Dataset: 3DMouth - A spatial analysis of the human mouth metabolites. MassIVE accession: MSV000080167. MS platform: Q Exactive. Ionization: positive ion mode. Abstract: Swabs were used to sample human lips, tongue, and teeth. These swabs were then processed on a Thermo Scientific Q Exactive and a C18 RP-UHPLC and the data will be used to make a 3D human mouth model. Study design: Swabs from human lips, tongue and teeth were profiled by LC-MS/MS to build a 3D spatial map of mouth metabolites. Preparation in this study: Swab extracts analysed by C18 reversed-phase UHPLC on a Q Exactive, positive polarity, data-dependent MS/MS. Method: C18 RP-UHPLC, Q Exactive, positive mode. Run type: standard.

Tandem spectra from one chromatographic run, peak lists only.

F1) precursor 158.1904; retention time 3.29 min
78.9976(45) 88.9689(87) 89.9413(29) 90.9481(138) 95.0867(8) 97.0080(252) 99.0451(12) 105.9362(27) 106.9922(222) 107.9506(101)
108.9521(7) 108.9597(39) 113.9652(149) 114.0929(22) 114.9717(106) 117.9607(8) 123.9470(23) 125.0026(579) 125.9610(167) 128.9507(601)
129.9551(18) 131.9759(93) 135.9453(307) 146.9612(444) 147.9655(19) 149.9866(9) 153.9558(236) 158.1902(999)

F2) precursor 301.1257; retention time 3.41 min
155.0718(28) 192.0137(23) 194.9422(30) 203.9958(19) 212.9532(63) 301.1254(999)

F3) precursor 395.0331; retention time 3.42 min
115.0609(30) 125.0818(26) 132.1403(31) 173.8646(27) 224.7902(29) 253.8921(31) 294.1212(30) 350.1285(35) 363.3134(35) 367.0381(600)
368.0453(107) 370.0295(107) 385.0483(999) 386.0496(216) 387.0491(56)

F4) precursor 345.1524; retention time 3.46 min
89.9991(30) 111.0453(32) 129.0561(33) 151.0880(59) 155.0720(184) 173.0832(153) 175.1938(32) 221.1902(30) 232.9309(48) 345.1514(999)

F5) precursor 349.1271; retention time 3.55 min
90.9779(97) 96.1204(20) 155.0722(93) 173.0707(126) 173.0827(38) 284.9443(25) 349.1265(999)

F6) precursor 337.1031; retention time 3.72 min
93.0486(59) 147.1588(68) 161.0708(89) 199.0499(146) 337.1021(999)

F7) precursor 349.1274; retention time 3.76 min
88.0617(32) 90.9781(129) 111.0449(32) 117.8822(29) 155.0717(75) 173.0708(171) 173.0833(48) 185.1183(35) 199.0518(33) 201.9602(32)
232.9280(38) 349.1267(999)

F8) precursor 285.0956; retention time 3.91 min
84.9608(71) 89.0608(64) 133.0870(67) 155.8591(47) 156.0124(97) 225.0361(58) 240.9120(95) 285.0989(999)

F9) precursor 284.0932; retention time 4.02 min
89.0609(268) 94.9827(121) 156.0128(147) 204.9392(103) 239.1509(125) 284.0908(999)

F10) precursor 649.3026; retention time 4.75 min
81.1084(35) 83.0501(45) 111.0452(161) 129.0554(44) 147.9008(45) 151.8664(44) 155.0701(999) 173.0831(273) 217.1076(333) 235.2331(40)
418.4849(54)

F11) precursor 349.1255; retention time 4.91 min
82.9460(38) 90.9779(158) 111.0453(42) 140.0432(33) 155.0709(118) 173.0702(158) 173.0833(54) 179.1790(38) 217.1084(62) 349.1267(999)

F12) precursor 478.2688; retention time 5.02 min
155.0726(433) 173.0825(65) 200.2396(98) 217.1104(82) 242.2841(999) 243.2892(163) 263.0876(50) 421.6526(57) 433.2140(263)

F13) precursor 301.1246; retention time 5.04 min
81.0711(46) 84.9607(36) 106.9825(22) 113.0611(26) 122.9278(25) 256.8851(41) 268.0996(46) 281.1082(24) 301.1254(999)

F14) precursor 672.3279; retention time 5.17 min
268.0694(55) 268.0964(999) 269.0995(169) 286.0777(26) 286.1070(500) 287.1107(94) 314.1039(28) 314.1381(457) 315.1473(75) 336.1254(22)

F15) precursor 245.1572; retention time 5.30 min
83.0861(999) 84.0894(150) 84.9611(13) 111.0453(31) 114.0916(429) 115.0960(37) 118.0873(14) 124.0871(375) 128.1447(35) 146.9986(46)
148.0885(12) 155.0703(80) 155.1068(62) 156.1116(17) 158.1195(97) 198.2215(178) 199.2283(58) 201.0087(14) 227.1281(63) 228.1335(19)
240.9133(54) 245.1608(33)

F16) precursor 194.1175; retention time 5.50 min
81.0713(5) 89.0612(52) 95.0507(17) 107.0509(37) 109.9604(21) 113.9653(25) 114.1295(23) 131.9760(7) 133.0877(18) 135.0460(477)
136.0495(45) 142.9798(6) 147.0396(7) 149.0615(5) 149.0724(5) 167.0703(24) 170.9751(16) 172.9546(5) 194.1208(999)

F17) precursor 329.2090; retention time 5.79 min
81.0711(25) 95.0872(25) 98.9857(26) 109.1020(35) 171.0164(37) 283.1178(22) 284.0515(22) 295.2295(37) 329.2080(999)

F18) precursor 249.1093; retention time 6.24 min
81.0708(786) 87.0450(679) 95.0866(881) 105.0710(574) 107.0209(419) 109.1023(878) 121.0770(471) 121.1027(536) 125.0915(897) 137.1359(384)
143.0714(720) 155.0717(504) 161.0827(503) 173.0828(562) 175.0520(781) 187.0976(553) 191.1809(693) 193.0623(999) 193.1246(874) 218.8534(432)
227.0979(897)

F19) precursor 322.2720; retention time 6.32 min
87.0449(23) 89.0609(46) 95.0865(28) 101.0611(36) 107.0864(22) 109.1024(29) 111.0443(237) 121.1028(28) 123.1178(31) 129.0556(47)
147.1189(32) 155.0704(417) 156.0756(23) 173.0832(543) 199.0989(97) 206.9308(32) 212.8823(23) 217.1070(999) 218.1134(91) 224.9419(43)
255.1966(27) 261.1372(118) 277.1797(50) 304.2398(46) 305.2506(27) 322.2715(577)

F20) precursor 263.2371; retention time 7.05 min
79.0552(74) 81.0704(757) 83.0860(411) 93.0708(122) 95.0859(999) 97.1016(493) 107.0870(234) 109.1013(570) 111.1179(82) 119.0872(113)
121.1028(461) 123.1184(311) 133.1028(195) 135.1168(418) 137.1337(94) 147.1179(211) 149.1324(347) 151.1494(106) 161.1338(190) 163.1494(142)
173.0829(109) 175.1492(75) 177.1656(91) 191.1811(74) 245.2257(408) 246.2336(226) 247.2417(462) 259.1249(67)

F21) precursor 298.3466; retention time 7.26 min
81.0714(479) 83.0870(546) 85.1027(138) 93.0715(137) 95.0872(532) 97.1028(648) 102.1293(94) 107.0872(151) 109.1029(376) 111.1185(331)
119.0873(155) 121.1030(170) 123.0935(106) 123.1187(229) 125.1343(93) 133.1031(185) 135.1187(172) 137.1344(104) 147.1189(219) 149.1348(178)
161.1349(185) 163.1483(149) 165.1298(111) 175.1508(161) 186.2246(999) 187.2280(156) 245.2262(409) 263.2417(316)

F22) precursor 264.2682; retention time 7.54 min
79.0554(203) 81.0704(813) 83.0860(528) 85.1018(750) 93.0713(532) 95.0860(999) 96.0822(248) 97.1027(430) 107.0859(586) 109.1014(669)
110.0980(246) 111.1183(223) 121.1013(683) 123.1184(270) 124.1121(444) 135.1169(634) 138.1294(634) 149.1344(424) 152.1432(787) 163.1501(239)
166.1590(943) 167.1651(201) 180.1747(809) 181.1803(188) 194.1934(762) 208.2059(591) 222.2253(243) 247.2418(543)

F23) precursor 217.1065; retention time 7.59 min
80.9484(65) 81.0712(37) 82.9461(17) 83.0497(141) 83.0866(30) 85.0660(31) 87.0454(44) 89.0246(20) 89.0603(89) 90.9776(19)
101.0602(127) 111.0443(490) 112.0492(42) 113.0610(16) 123.0254(15) 126.1278(67) 127.0769(54) 129.0563(187) 137.0611(18) 153.9389(12)
155.0701(999) 156.0759(94) 157.0280(11) 172.1331(120) 173.0808(718) 174.0844(85) 199.0963(77) 217.1098(910)

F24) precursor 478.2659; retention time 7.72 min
89.0609(68) 155.0702(999) 173.0826(137) 216.9763(89) 252.2123(76) 252.2409(79) 294.0885(76) 389.1882(98) 420.1153(67) 429.0405(112)
433.2063(770)

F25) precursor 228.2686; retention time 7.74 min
83.0871(7) 85.1027(7) 95.0865(6) 116.1451(233) 117.1485(21) 144.1768(8) 163.9664(5) 228.2725(999)

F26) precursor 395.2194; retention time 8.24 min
116.9720(305) 116.9861(190) 131.0002(177) 145.0176(173) 158.9950(287) 170.9952(149) 173.0105(478) 174.9923(664) 176.9881(148) 177.0080(455)
179.0036(131) 181.0520(151) 185.0134(141) 187.0288(177) 189.0055(749) 191.0036(195) 191.0237(146) 199.0263(153) 203.0209(226) 209.0830(161)
313.1664(266) 331.1772(999) 332.1805(261) 333.1727(347) 349.1883(766) 350.1911(208) 351.1843(245) 367.1989(280)

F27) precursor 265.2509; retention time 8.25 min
79.0553(99) 81.0704(658) 83.0861(604) 85.1026(310) 89.0610(89) 93.0712(216) 95.0859(999) 97.0657(103) 97.1018(474) 98.9846(350)
107.0869(201) 109.1015(544) 111.0815(99) 111.1183(215) 121.1028(306) 123.1184(251) 125.0976(79) 135.1167(465) 137.1342(203) 149.1343(231)
152.1448(94) 163.1492(87) 165.1650(76) 177.1649(76) 194.1919(92) 220.9057(431) 238.9191(87) 247.2416(375)

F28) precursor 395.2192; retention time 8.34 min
111.0807(609) 116.9721(409) 116.9861(172) 131.0003(184) 145.0160(197) 157.0178(166) 158.9951(345) 167.0386(157) 173.0108(574) 174.9902(846)
176.9858(206) 177.0056(520) 181.0519(229) 185.0135(222) 187.0288(220) 189.0056(953) 191.0038(169) 191.0236(158) 203.0213(335) 209.0864(177)
313.1681(240) 331.1773(999) 332.1872(214) 333.1725(328) 349.1888(773) 350.1921(203) 351.1847(231) 367.1982(239)

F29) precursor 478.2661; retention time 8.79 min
81.0709(48) 87.0984(36) 89.0608(41) 98.9845(999) 111.0121(37) 137.8776(41) 151.8555(34) 155.0702(341) 173.0829(88) 200.2405(167)
217.1104(67) 364.2921(49) 411.1692(72) 433.2052(338)

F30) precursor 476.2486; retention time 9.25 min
85.0773(47) 87.0929(44) 98.9845(422) 130.1599(64) 138.9152(43) 155.0724(539) 173.0830(183) 200.2370(999) 201.2270(44) 201.2435(232)
235.0553(338) 242.2874(77) 272.9542(51) 291.1133(652) 292.1199(76) 347.1770(801) 348.1873(236) 403.2382(383) 404.2508(187) 424.3878(44)
433.2074(436) 434.2127(84) 459.3062(100)

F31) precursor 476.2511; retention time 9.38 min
87.0930(46) 89.0602(49) 98.9858(232) 111.0456(54) 134.8361(46) 142.9054(48) 155.0725(686) 173.0832(190) 200.2408(999) 201.2437(236)
217.1093(104) 291.1178(68) 347.1833(260) 389.1848(62) 433.2068(400) 434.2186(66) 472.3365(50)

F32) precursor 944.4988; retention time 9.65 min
87.0454(43) 89.0601(141) 91.0588(43) 95.0163(78) 103.0757(999) 104.0802(80) 107.0535(12) 115.0764(12) 117.0925(13) 133.0860(61)
145.0690(19) 147.0471(98) 147.1015(205) 148.1060(11) 167.0568(15) 169.0362(17) 177.1139(13) 189.0958(14) 191.0762(16) 225.0461(53)
227.0234(25) 237.0833(13) 253.1689(11) 285.0132(15) 299.0668(47) 359.0323(32) 447.3564(41) 621.9607(12)

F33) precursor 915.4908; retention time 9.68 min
77.0062(15) 87.0452(35) 89.0611(112) 91.0587(57) 93.0379(14) 95.0163(104) 103.0757(999) 104.0797(21) 115.0765(13) 117.0921(32)
133.0859(74) 145.0695(37) 147.0470(95) 147.1015(173) 148.1060(13) 159.1032(14) 167.0580(13) 189.0961(15) 191.0755(15) 195.0522(17)
225.0425(70) 227.0243(17) 285.0125(15) 299.0662(53) 309.2841(21) 341.2241(14) 355.0766(14) 447.3549(47)

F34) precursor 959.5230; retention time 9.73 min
87.0453(38) 89.0602(119) 91.0579(50) 95.0172(68) 103.0757(999) 104.0800(46) 117.0920(26) 133.0860(55) 145.0689(18) 147.0472(74)
147.1015(171) 148.1064(12) 167.0573(30) 191.0752(12) 195.0526(10) 225.0430(48) 227.0250(15) 285.0133(15) 297.1948(11) 299.0663(42)
309.2820(14) 359.0315(11) 447.3486(11)

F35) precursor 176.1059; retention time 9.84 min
81.0452(26) 82.0531(354) 83.0609(40) 93.0452(71) 94.0530(161) 95.0608(224) 96.0689(32) 97.0764(32) 107.0606(25) 108.0565(27)
108.0685(97) 109.0399(21) 109.0768(31) 110.0716(45) 120.0557(66) 122.0714(48) 134.0713(515) 135.0791(999) 136.0741(57) 136.0857(120)
137.0821(49) 137.0945(26) 148.0867(34) 149.0822(45) 150.1024(27) 153.0895(66) 161.0819(98) 176.1056(702)

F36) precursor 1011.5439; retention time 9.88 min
87.0453(42) 89.0602(109) 91.0579(44) 93.0378(12) 95.0163(64) 103.0756(999) 104.0791(53) 115.0765(10) 117.0923(13) 133.0875(56)
145.0699(27) 147.0470(63) 147.1014(160) 149.0461(12) 167.0567(19) 169.0361(15) 189.0964(12) 191.0751(12) 195.0532(29) 225.0426(56)
227.0249(28) 285.0114(11) 299.0663(32) 344.9824(14) 359.0338(31) 447.3561(27)

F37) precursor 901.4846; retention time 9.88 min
77.0062(12) 87.0454(47) 89.0602(124) 91.0587(51) 95.0163(106) 103.0756(999) 104.0802(63) 117.0921(30) 133.0862(62) 145.0692(21)
147.0490(72) 147.1014(164) 148.1063(16) 165.0593(14) 167.0566(28) 169.0376(12) 177.1143(13) 189.0969(15) 191.0758(17) 195.0522(16)
225.0430(70) 227.0245(15) 286.0147(11) 299.0665(48) 447.3553(39) 490.3321(11) 545.5194(10) 619.2875(11)

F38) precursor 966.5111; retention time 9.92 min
77.0065(12) 87.0446(47) 89.0601(111) 91.0578(49) 95.0163(64) 103.0757(999) 104.0793(53) 117.0919(14) 133.0862(69) 145.0695(23)
147.0490(71) 147.1014(203) 148.1063(12) 167.0573(26) 177.1137(14) 181.0729(10) 191.0761(14) 195.0529(22) 225.0427(69) 227.0247(29)
237.0830(13) 253.1677(12) 285.0126(20) 299.0609(50) 341.2229(10) 359.0337(32) 447.3516(27)

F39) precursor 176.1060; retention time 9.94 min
81.0453(26) 82.0531(317) 83.0609(38) 93.0452(71) 94.0530(150) 95.0608(206) 96.0689(30) 97.0765(32) 107.0607(23) 108.0564(28)
108.0685(86) 109.0768(35) 110.0716(39) 120.0557(64) 122.0715(50) 134.0713(486) 135.0791(999) 136.0741(55) 136.0853(103) 137.0820(43)
137.0945(26) 148.0868(29) 149.0821(40) 150.1024(25) 153.0895(73) 160.0865(24) 161.0819(87) 176.1057(653)

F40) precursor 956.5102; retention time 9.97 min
77.0066(11) 87.0454(42) 89.0602(109) 91.0587(48) 95.0164(85) 103.0756(999) 104.0803(46) 117.0921(16) 133.0860(63) 145.0696(16)
147.0492(75) 147.1015(185) 159.1031(12) 167.0565(27) 177.1145(14) 189.0973(13) 191.0748(13) 195.0525(15) 225.0429(66) 227.0239(16)
229.0043(14) 237.0817(12) 285.0149(18) 299.0656(38) 355.0740(14) 359.0298(13) 447.3531(14) 549.4228(13)

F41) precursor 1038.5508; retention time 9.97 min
87.0451(17) 89.0602(101) 91.0587(40) 95.0173(62) 103.0756(999) 104.0803(59) 117.0921(18) 133.0876(52) 145.0690(17) 147.0472(60)
147.1014(222) 148.1065(10) 167.0575(34) 177.1143(15) 181.0729(10) 189.0964(13) 191.0750(16) 195.0528(15) 207.0880(13) 225.0467(65)
227.0246(27) 229.0038(15) 237.0829(12) 239.0983(12) 299.0664(37) 344.9810(12) 359.0353(33) 447.3531(52)

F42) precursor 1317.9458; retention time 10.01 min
77.0063(20) 87.0451(49) 87.1100(21) 89.0608(89) 95.0171(34) 96.8718(22) 103.0757(999) 104.0800(42) 133.0881(30) 147.0486(29)
147.1035(244) 167.0576(29) 190.1487(28) 223.7772(24) 227.0256(22) 310.9257(23) 359.0355(31) 447.3544(39) 473.3889(23) 525.5694(27)
552.8559(28) 788.7340(26) 1066.7310(30) 1148.2260(25) 1317.9304(592)

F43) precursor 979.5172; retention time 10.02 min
87.0456(45) 89.0613(117) 91.0591(56) 95.0176(94) 103.0771(999) 104.0804(55) 115.0767(10) 117.0924(15) 133.0704(10) 133.0880(51)
145.0693(18) 147.0494(79) 147.1037(203) 149.0461(10) 167.0574(29) 191.0763(13) 195.0530(29) 225.0469(65) 227.0253(27) 239.0983(17)
253.1689(14) 284.9869(12) 285.0156(37) 299.0677(59) 344.9807(15) 355.0753(11) 359.0367(39) 448.3590(16)

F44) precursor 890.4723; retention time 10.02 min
87.0453(43) 89.0603(133) 91.0588(55) 95.0164(103) 103.0757(999) 104.0803(50) 117.0928(33) 133.0876(72) 145.0694(18) 147.0492(74)
147.1034(182) 148.1061(15) 149.0464(10) 167.0574(48) 169.0359(14) 177.1140(15) 181.0734(11) 195.0529(35) 207.0896(10) 225.0433(72)
227.0244(17) 239.0972(11) 285.0139(13) 299.0618(58) 344.9816(11) 359.0350(13) 360.0315(11) 447.3543(13)

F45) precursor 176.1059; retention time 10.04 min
81.0452(22) 82.0531(315) 83.0609(35) 93.0452(68) 94.0530(145) 95.0608(207) 96.0689(27) 97.0764(31) 107.0606(25) 108.0566(24)
108.0685(84) 109.0399(21) 109.0766(31) 110.0715(35) 120.0557(62) 122.0714(41) 134.0713(491) 135.0791(999) 136.0741(53) 136.0855(96)
137.0821(41) 137.0946(24) 148.0867(34) 149.0822(36) 150.1023(25) 153.0895(67) 161.0819(79) 176.1056(611)

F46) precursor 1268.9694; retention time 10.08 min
81.0704(45) 83.0861(42) 87.0454(20) 89.0602(50) 93.0711(16) 95.0170(17) 95.0859(46) 97.1026(22) 103.0757(273) 109.1029(29)
121.1026(18) 133.0876(25) 147.1016(51) 309.2784(999) 310.2814(178) 335.2986(15) 353.3116(23) 447.3561(19)

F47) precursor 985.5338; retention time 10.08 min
87.0454(47) 89.0611(118) 91.0586(46) 95.0173(61) 103.0757(999) 104.0801(54) 115.0758(10) 133.0860(64) 145.0686(12) 147.0490(85)
147.1015(172) 167.0572(33) 169.0361(11) 177.1135(11) 189.0966(12) 195.0530(31) 225.0465(53) 226.0476(14) 227.0235(17) 229.0045(15)
237.0824(14) 239.0974(12) 249.0805(11) 299.0667(42) 359.0327(19) 447.3473(24) 810.1299(11)

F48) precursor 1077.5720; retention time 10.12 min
87.0454(41) 89.0602(119) 91.0588(38) 95.0174(80) 103.0757(999) 104.0802(58) 117.0920(32) 133.0789(11) 133.0876(63) 145.0700(10)
147.0492(54) 147.1015(182) 167.0564(33) 177.1141(15) 181.0723(11) 191.0745(16) 195.0533(17) 225.0467(71) 227.0254(47) 239.0963(11)
285.0127(21) 299.0655(40) 344.9808(11) 359.0341(12) 366.3566(11) 447.3520(36) 492.6560(11) 728.5039(10)

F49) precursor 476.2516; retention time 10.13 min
85.0771(48) 90.9780(63) 105.0647(31) 108.0750(34) 111.0453(36) 124.9385(33) 129.0555(49) 155.0701(631) 173.0830(145) 188.0986(40)
200.2402(999) 201.2435(175) 217.1093(75) 261.1383(40) 347.1859(40) 433.2074(363) 434.2172(57)

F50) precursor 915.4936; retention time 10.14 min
87.0454(45) 89.0602(131) 91.0585(35) 95.0164(72) 103.0757(999) 104.0802(55) 107.0536(11) 121.0320(12) 133.0875(78) 145.0687(12)
147.0470(75) 147.1014(168) 149.0460(11) 167.0571(19) 177.1127(15) 181.0720(11) 189.0962(13) 195.0519(12) 209.1395(11) 225.0459(53)
227.0240(36) 253.1667(17) 285.0145(17) 299.0654(36) 309.2823(13) 359.0300(11) 383.7712(10) 783.0086(10)

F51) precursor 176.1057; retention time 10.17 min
81.0453(22) 82.0531(313) 83.0609(42) 93.0452(76) 94.0530(182) 95.0608(194) 96.0690(27) 97.0765(32) 107.0608(31) 108.0567(26)
108.0685(93) 109.0766(31) 110.0715(37) 120.0557(64) 122.0714(45) 134.0713(536) 135.0791(999) 136.0741(47) 136.0856(107) 137.0820(42)
137.0945(27) 148.0868(29) 149.0822(38) 150.1024(22) 153.0895(64) 160.0867(23) 161.0820(80) 176.1057(545)
